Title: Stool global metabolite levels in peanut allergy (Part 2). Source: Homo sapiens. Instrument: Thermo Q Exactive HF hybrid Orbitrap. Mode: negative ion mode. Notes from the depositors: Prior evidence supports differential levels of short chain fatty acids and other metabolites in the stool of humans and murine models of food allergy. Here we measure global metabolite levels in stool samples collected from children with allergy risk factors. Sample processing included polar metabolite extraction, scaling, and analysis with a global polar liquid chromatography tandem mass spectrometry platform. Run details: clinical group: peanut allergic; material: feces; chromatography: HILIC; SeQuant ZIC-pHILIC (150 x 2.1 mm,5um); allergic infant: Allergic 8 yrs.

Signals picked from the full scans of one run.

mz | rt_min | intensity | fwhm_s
162.0969 | 3.55 | 7.8e5 | 10
423.2748 | 3.55 | 7.2e5 | 23
183.1021 | 3.55 | 7.0e5 | 10
302.6470 | 3.55 | 6.9e5 | 8
207.1311 | 3.55 | 6.7e5 | 10
242.1521 | 3.55 | 6.6e5 | 10
164.1121 | 3.55 | 6.5e5 | 6
208.1282 | 3.55 | 6.4e5 | 12
191.1175 | 3.55 | 6.2e5 | 8
204.1256 | 3.55 | 6.2e5 | 10
345.2277 | 3.55 | 6.1e5 | 10
259.1626 | 3.55 | 6.0e5 | 40
241.0988 | 3.55 | 5.8e5 | 13
371.2434 | 3.55 | 5.8e5 | 12
242.0883 | 3.55 | 5.5e5 | 6
218.1234 | 3.55 | 5.4e5 | 14
163.7668 | 3.55 | 5.4e5 | 6
267.1241 | 3.55 | 5.3e5 | 12
267.1601 | 3.55 | 5.2e5 | 14
325.2019 | 3.55 | 5.1e5 | 10
609.3297 | 3.55 | 5.0e5 | 10
277.1553 | 3.55 | 4.9e5 | 13
190.0970 | 3.55 | 4.9e5 | 6
319.1295 | 3.55 | 4.8e5 | 17
395.2439 | 3.55 | 4.8e5 | 11
177.1202 | 3.55 | 4.6e5 | 14
253.1442 | 3.55 | 4.5e5 | 10
207.0855 | 3.55 | 4.4e5 | 17
229.1446 | 3.55 | 4.3e5 | 19
513.3429 | 3.55 | 4.3e5 | 10
183.1202 | 3.55 | 4.2e5 | 21
469.2267 | 3.55 | 4.2e5 | 25
273.1702 | 3.55 | 4.2e5 | 10
209.1180 | 3.55 | 4.2e5 | 10
213.1305 | 3.55 | 4.1e5 | 10
203.1177 | 3.55 | 4.1e5 | 12
190.1100 | 3.55 | 4.0e5 | 12
133.0573 | 3.55 | 3.9e5 | 8
307.1664 | 3.55 | 3.9e5 | 8
212.1232 | 3.55 | 3.9e5 | 12
